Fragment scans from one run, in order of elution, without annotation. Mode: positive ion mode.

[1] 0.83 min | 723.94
[464.9587, 537]
[465.9542, 78]
[473.9588, 999]
[696.9314, 237]

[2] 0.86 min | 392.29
[57.0710, 103]
[71.0866, 239]
[141.1139, 46]
[149.0239, 999]
[150.0274, 199]
[167.0345, 302]
[168.0381, 64]
[279.1595, 47]

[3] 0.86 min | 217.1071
[89.0606, 70]
[111.0448, 176]
[129.0551, 81]
[147.0650, 24]
[155.0710, 306]
[173.0815, 506]
[199.0974, 81]
[201.1125, 20]
[217.1068, 999]

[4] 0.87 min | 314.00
[91.0552, 999]
[92.0585, 130]
[149.0240, 525]
[150.0269, 61]
[205.0871, 42]
[272.9707, 428]

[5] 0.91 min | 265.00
[223.9776, 577]
[241.9883, 999]
[256.0040, 338]

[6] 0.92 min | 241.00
[209.0611, 71]
[213.9933, 999]
[223.9776, 474]
[232.0039, 684]

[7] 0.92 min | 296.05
[87.0451, 54]
[88.0767, 256]
[121.9293, 41]
[149.0240, 66]
[184.0198, 999]
[212.8868, 58]
[240.0825, 626]
[250.9884, 276]
[269.0352, 236]
[279.3224, 50]
[284.0116, 55]
[291.1975, 47]

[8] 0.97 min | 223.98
[73.0295, 74]
[81.1071, 60]
[130.9560, 61]
[149.0239, 999]
[150.0271, 106]
[177.0562, 619]
[197.0921, 77]
[223.9767, 277]

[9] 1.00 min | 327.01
[98.9850, 999]
[174.9928, 544]
[251.0008, 222]

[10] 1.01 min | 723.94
[446.9471, 70]
[464.9587, 518]
[465.9525, 91]
[473.9591, 999]
[687.9250, 54]
[696.9254, 213]

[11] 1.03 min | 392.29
[57.0710, 107]
[71.0866, 247]
[142.1177, 43]
[149.0239, 999]
[150.0271, 172]
[167.0345, 274]
[168.0379, 59]
[279.1590, 47]

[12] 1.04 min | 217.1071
[74.0975, 29]
[89.0605, 64]
[101.0606, 33]
[111.0449, 190]
[129.0552, 89]
[130.0325, 24]
[147.0658, 23]
[155.0708, 335]
[173.0815, 519]
[199.0970, 85]
[217.1068, 999]

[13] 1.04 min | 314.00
[91.0551, 999]
[92.0584, 121]
[149.0239, 549]
[150.0272, 71]
[205.0870, 44]
[272.9706, 505]

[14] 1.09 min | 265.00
[223.9777, 608]
[241.9884, 999]
[256.0041, 358]

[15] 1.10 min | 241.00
[196.9669, 46]
[209.0606, 62]
[213.9933, 999]
[223.9776, 548]
[232.0040, 630]

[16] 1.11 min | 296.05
[57.0712, 51]
[59.0503, 58]
[61.0888, 43]
[87.0452, 57]
[88.0767, 196]
[101.0606, 111]
[120.9523, 50]
[184.0196, 999]
[240.0828, 671]
[250.9879, 200]
[269.0365, 92]

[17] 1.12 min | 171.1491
[72.0455, 197]
[83.0865, 47]
[89.0719, 493]
[171.1499, 999]

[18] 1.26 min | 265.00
[59.0502, 63]
[223.9776, 514]
[241.9883, 999]
[256.0040, 334]

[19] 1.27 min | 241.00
[209.0606, 86]
[213.9932, 999]
[217.0194, 47]
[223.9776, 528]
[232.0039, 631]

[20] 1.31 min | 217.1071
[89.0606, 120]
[101.0605, 61]
[111.0448, 323]
[129.0552, 108]
[155.0709, 522]
[173.0815, 820]
[174.0847, 40]
[175.0873, 57]
[199.0973, 108]
[217.1077, 999]

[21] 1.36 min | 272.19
[195.1387, 497]
[255.1599, 999]
[256.1633, 90]

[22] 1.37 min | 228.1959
[55.0553, 134]
[67.0553, 145]
[69.0710, 153]
[81.0709, 244]
[83.0866, 527]
[95.0864, 741]
[97.0657, 84]
[97.1021, 300]
[109.1020, 664]
[111.0810, 132]
[119.0864, 161]
[121.1017, 84]
[123.1174, 94]
[133.1018, 151]
[137.0966, 123]
[147.1173, 93]
[151.1488, 185]
[175.1488, 999]
[176.1522, 91]
[193.1594, 608]
[211.1700, 266]
[228.1978, 370]

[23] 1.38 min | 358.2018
[135.0810, 52]
[161.0970, 121]
[191.1073, 999]
[192.1105, 42]
[358.2035, 450]

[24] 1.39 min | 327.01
[59.0502, 41]
[98.9851, 999]
[174.9929, 560]
[251.0011, 243]

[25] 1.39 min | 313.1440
[91.0551, 999]
[149.0239, 542]
[272.9711, 123]

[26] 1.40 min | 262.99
[89.0606, 56]
[101.0605, 61]
[116.0540, 55]
[163.0506, 91]
[203.0828, 76]
[203.1076, 76]
[213.0927, 88]
[221.1659, 63]
[262.9862, 999]

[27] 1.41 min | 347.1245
[213.1031, 121]
[214.1109, 49]
[215.1183, 74]
[225.1032, 114]
[227.0824, 96]
[239.0822, 186]
[241.0982, 85]
[243.1132, 99]
[244.0971, 62]
[253.0980, 125]
[255.0775, 261]
[256.0835, 45]
[257.0922, 171]
[267.0780, 70]
[269.0925, 164]
[271.1084, 64]
[285.0887, 58]
[297.0883, 175]
[304.1302, 304]
[315.0985, 678]
[316.1032, 66]
[347.1253, 999]

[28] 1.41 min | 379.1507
[185.1088, 43]
[211.0875, 48]
[213.1031, 97]
[225.1025, 49]
[227.0824, 297]
[239.0822, 188]
[241.0977, 70]
[253.0980, 99]
[255.0773, 460]
[257.0919, 86]
[267.0773, 250]
[268.0825, 54]
[269.0928, 117]
[285.0879, 47]
[297.0876, 117]
[315.0987, 999]
[316.1007, 101]
[319.1298, 50]
[329.1141, 42]
[347.1245, 163]
[348.1318, 49]
[379.1511, 691]

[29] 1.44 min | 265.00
[223.9776, 499]
[241.9883, 999]
[256.0040, 330]

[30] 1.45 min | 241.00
[196.9668, 42]
[209.0612, 67]
[213.9933, 999]
[223.9777, 502]
[232.0039, 662]

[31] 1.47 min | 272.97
[195.1385, 269]
[196.1413, 67]
[203.0323, 28]
[242.0999, 123]
[254.2118, 116]
[255.1596, 585]
[256.1631, 108]
[272.9704, 999]

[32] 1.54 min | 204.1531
[57.0709, 19]
[88.1068, 436]
[149.0238, 158]
[204.1539, 999]

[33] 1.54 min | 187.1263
[83.0866, 148]
[88.0224, 999]
[104.9929, 100]
[123.0811, 45]
[127.1171, 58]
[142.0688, 51]
[159.1436, 356]
[159.1755, 162]
[160.1835, 235]
[187.1262, 762]

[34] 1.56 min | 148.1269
[72.0897, 94]
[73.0960, 54]
[74.0912, 57]
[88.1068, 40]
[116.1015, 700]
[121.0289, 34]
[148.1275, 999]

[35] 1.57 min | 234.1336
[73.0294, 46]
[84.0453, 721]
[87.0449, 89]
[89.0606, 193]
[100.0766, 59]
[128.0711, 999]
[133.0864, 64]
[148.0972, 49]
[216.1237, 76]
[217.1081, 84]
[217.1314, 311]
[234.1341, 612]

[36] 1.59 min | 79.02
[61.0117, 206]
[62.0196, 53]
[62.9910, 26]
[63.9988, 632]
[79.0222, 999]

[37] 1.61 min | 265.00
[223.9775, 460]
[241.9882, 999]
[256.0039, 338]

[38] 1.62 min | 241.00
[89.0607, 127]
[90.0639, 50]
[133.0864, 110]
[195.1232, 128]
[209.0602, 49]
[213.9933, 999]
[223.9776, 506]
[232.0037, 615]

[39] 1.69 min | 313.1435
[91.0551, 999]
[92.0584, 51]
[149.0238, 559]
[205.0864, 45]
[272.9704, 312]

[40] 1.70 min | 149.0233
[72.0898, 41]
[73.0958, 18]
[74.0913, 20]
[88.1068, 10]
[90.0859, 24]
[116.1015, 246]
[117.1048, 26]
[118.0805, 11]
[121.0290, 110]
[149.0238, 999]

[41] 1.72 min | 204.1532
[57.0710, 46]
[88.1068, 411]
[149.0239, 310]
[204.1539, 999]

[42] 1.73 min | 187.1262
[83.0865, 127]
[88.0224, 958]
[104.9931, 298]
[142.0686, 60]
[159.1428, 42]
[159.1741, 39]
[160.1823, 38]
[187.1261, 999]

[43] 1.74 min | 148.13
[72.0897, 87]
[73.0959, 46]
[74.0912, 39]
[87.0450, 28]
[88.1066, 42]
[116.1015, 634]
[117.1048, 27]
[121.0290, 149]
[123.9653, 69]
[148.1275, 999]

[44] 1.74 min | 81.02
[62.0150, 51]
[63.0075, 201]
[63.9988, 59]
[64.0154, 45]
[64.9982, 47]
[65.0021, 57]
[65.9946, 595]
[81.0179, 999]

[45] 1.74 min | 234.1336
[54.0348, 67]
[73.0295, 47]
[84.0453, 999]
[87.0449, 136]
[88.0222, 66]
[89.0605, 321]
[100.0768, 82]
[128.0711, 610]
[133.0864, 99]
[144.9933, 69]
[148.0971, 59]
[163.0968, 49]
[173.0814, 76]
[179.1073, 44]
[206.1397, 55]
[216.1236, 132]
[217.1078, 373]
[217.1312, 462]
[234.1342, 923]

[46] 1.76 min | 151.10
[58.0662, 110]
[59.0740, 131]
[89.0606, 999]
[90.0860, 58]

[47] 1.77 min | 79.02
[61.0117, 199]
[62.0196, 49]
[63.9988, 629]
[79.0221, 999]

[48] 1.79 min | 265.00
[223.9774, 416]
[241.9881, 999]
[256.0038, 334]

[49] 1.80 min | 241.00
[195.1235, 122]
[196.9663, 46]
[209.0603, 132]
[213.9932, 999]
[223.9772, 496]
[232.0036, 682]

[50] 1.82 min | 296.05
[59.0500, 43]
[87.0448, 44]
[88.0767, 205]
[117.0912, 42]
[184.0198, 999]
[240.0826, 686]
[250.9890, 305]
[269.0353, 210]

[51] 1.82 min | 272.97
[113.1152, 12]
[195.1385, 168]
[196.1423, 25]
[203.0330, 40]
[255.1597, 289]
[256.1633, 52]
[272.9704, 999]

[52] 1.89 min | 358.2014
[161.0965, 133]
[191.1072, 999]
[192.1101, 65]
[358.2022, 415]

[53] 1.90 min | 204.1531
[57.0711, 68]
[88.1068, 329]
[149.0239, 534]
[204.1540, 999]

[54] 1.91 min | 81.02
[62.0151, 39]
[63.0075, 210]
[63.9988, 74]
[64.0153, 52]
[64.9982, 50]
[65.0022, 68]
[65.9946, 618]
[81.0180, 999]

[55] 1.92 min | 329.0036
[79.0222, 464]
[98.9850, 568]
[174.9928, 223]
[176.9897, 95]
[223.9774, 90]
[241.9885, 104]
[250.9884, 999]
[252.9983, 75]
[301.9919, 43]

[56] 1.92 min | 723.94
[464.9590, 536]
[465.9549, 92]
[473.9597, 999]
[696.9315, 227]

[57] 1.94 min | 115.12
[55.0302, 49]
[56.0364, 11]
[58.0631, 9]
[69.0678, 25]
[69.0710, 36]
[70.0661, 23]
[70.0741, 42]
[72.0818, 9]
[79.0552, 45]
[84.0786, 20]
[88.0770, 68]
[88.1068, 47]
[96.0819, 36]
[97.0659, 16]
[97.0848, 41]
[113.0780, 10]
[115.1175, 999]

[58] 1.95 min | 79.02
[61.0118, 207]
[62.0196, 48]
[62.9910, 27]
[63.9988, 645]
[79.0222, 999]

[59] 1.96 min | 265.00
[223.9777, 625]
[241.9883, 999]
[256.0041, 346]

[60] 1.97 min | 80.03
[61.0117, 299]
[62.0195, 78]
[63.9987, 999]
[65.9945, 47]

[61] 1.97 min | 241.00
[209.0610, 53]
[213.9932, 999]
[223.9776, 526]
[232.0038, 698]

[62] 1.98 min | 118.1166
[58.0662, 73]
[59.0503, 11]
[59.0741, 62]
[72.0457, 8]
[84.0787, 33]
[85.0849, 205]
[86.0611, 13]
[86.0915, 88]
[88.0224, 11]
[88.0846, 37]
[90.0860, 11]
[101.0798, 31]
[118.1171, 999]

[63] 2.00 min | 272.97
[58.0059, 17]
[97.9789, 22]
[171.1234, 20]
[176.9240, 20]
[195.1387, 27]
[254.2128, 118]
[255.1603, 105]
[269.9493, 21]
[272.9707, 999]

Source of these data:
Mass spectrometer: Q Exactive
Preparation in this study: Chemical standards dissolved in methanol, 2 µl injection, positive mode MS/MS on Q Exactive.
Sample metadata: run type: standard; method: positive mode MS/MS, Q Exactive, 2 µl injection; extract: methanol; material: chemical standards of root exudate compounds
Title: Library of exudate compounds
